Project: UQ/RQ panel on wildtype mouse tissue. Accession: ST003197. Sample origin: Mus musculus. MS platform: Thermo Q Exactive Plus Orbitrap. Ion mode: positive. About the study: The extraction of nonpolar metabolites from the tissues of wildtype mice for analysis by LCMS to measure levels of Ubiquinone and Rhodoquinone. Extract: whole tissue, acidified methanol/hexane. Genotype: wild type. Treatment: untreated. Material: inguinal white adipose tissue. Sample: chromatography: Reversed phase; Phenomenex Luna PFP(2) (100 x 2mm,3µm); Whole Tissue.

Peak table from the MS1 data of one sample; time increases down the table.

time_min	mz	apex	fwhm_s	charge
5.48	852.8	4.2e4	3	-
5.48	648.5	2.1e4	7	-
5.48	659.5	1.9e4	4	-
5.48	668.6	1.3e4	7	-
5.48	780.6	1.0e4	4	-
5.49	827.7	1.1e4	11	-
5.49	728.5	8.8e3	9	-
5.50	817.7	2.1e4	4	-
5.50	611.6	1.1e4	4	-
5.51	903.8	3.8e4	6	-
5.51	621.5	2.5e4	5	-
5.51	600.6	1.8e4	6	-
5.51	918.2	1.5e4	5	-
5.52	991.7	3.5e4	17	1
5.52	828.7	1.3e4	9	-
5.54	821.7	4.7e4	6	-
5.54	605.5	2.8e4	7	-
5.54	825.7	2.6e4	6	-
5.54	610.6	2.3e4	4	-
5.54	958.7	1.9e4	26	-
5.54	656.5	1.9e4	15	-
5.54	659.5	1.9e4	3	-
5.54	832.7	1.4e4	6	-
5.54	704.5	1.2e4	15	-
5.54	798.7	8.9e3	7	-
5.55	688.5	2.0e4	4	-
5.56	978.7	1.6e4	28	-
5.56	799.7	1.3e4	4	-
5.56	908.2	1.1e4	5	-
5.57	790.7	3.1e4	6	1
5.57	795.7	3.0e4	6	1
5.57	893.2	1.7e4	9	1
5.57	645.5	1.5e4	3	-
5.57	921.2	1.4e4	7	-
5.57	996.8	9.6e3	7	-
5.57	643.5	9.5e3	6	-
5.57	762.7	8.9e3	6	-
5.58	622.6	3.4e4	2	-
5.58	785.6	3.3e4	9	1
5.58	655.5	2.6e4	149	-
5.58	672.4	2.5e4	6	-
5.58	600.6	2.1e4	2	-
5.58	769.6	2.0e4	11	-
5.58	646.4	1.9e4	6	-
5.58	826.7	1.9e4	7	-
5.58	800.6	1.7e4	9	-
5.58	770.6	1.6e4	14	-
5.58	922.2	1.5e4	4	-
5.58	690.5	1.3e4	7	-
5.59	834.7	2.9e4	4	-
5.59	832.8	2.2e4	6	1
5.59	764.7	1.7e4	6	1
5.59	934.2	1.4e4	13	1
5.59	648.7	1.1e4	15	-
5.59	684.4	9.5e3	47	-
5.59	782.6	8.9e3	10	-
5.60	880.2	1.4e4	7	-
5.60	818.7	1.2e4	3	-
5.60	984.7	1.1e4	4	-
5.61	622.6	4.6e4	2	1
5.61	616.6	1.7e4	7	-
5.61	892.2	1.7e4	8	-
5.61	704.5	1.3e4	9	-
5.61	947.2	1.3e4	12	-
5.62	834.7	3.8e4	5	1
5.62	605.5	2.8e4	2	1
5.62	974.8	1.9e4	18	-
5.62	905.2	1.4e4	12	-
5.62	668.6	1.1e4	8	-
5.62	913.2	1.1e4	7	-
5.63	672.5	2.5e4	21	-
5.64	659.5	2.3e4	7	-
5.64	859.8	2.0e4	6	-
5.64	808.7	1.9e4	4	-
5.64	767.5	1.9e4	47	-
5.64	652.7	1.4e4	5	-
5.64	633.6	1.4e4	11	-
5.64	918.2	1.2e4	3	-
5.64	646.7	1.1e4	4	-
5.64	780.6	1.1e4	4	-
5.65	813.6	2.7e4	13	-
5.65	610.6	2.5e4	9	-
5.65	657.5	2.2e4	8	-
5.65	646.6	1.7e4	9	-
5.65	774.6	1.4e4	14	-
5.65	823.7	1.2e4	4	-
5.65	854.7	1.1e4	6	-
5.65	995.7	1.0e4	4	-
5.65	714.7	9.3e3	12	-
5.65	662.7	9.1e3	10	-
5.66	688.5	2.5e4	20	1
5.66	906.2	1.6e4	10	-
5.66	638.6	1.2e4	4	-
5.67	792.6	1.5e4	29	-
5.68	615.6	3.1e4	5	-
5.68	644.5	2.5e4	2	-
5.68	617.5	2.5e4	6	-
5.68	673.5	2.4e4	9	-
5.68	797.6	1.3e4	12	-
5.68	771.6	9.9e3	11	-
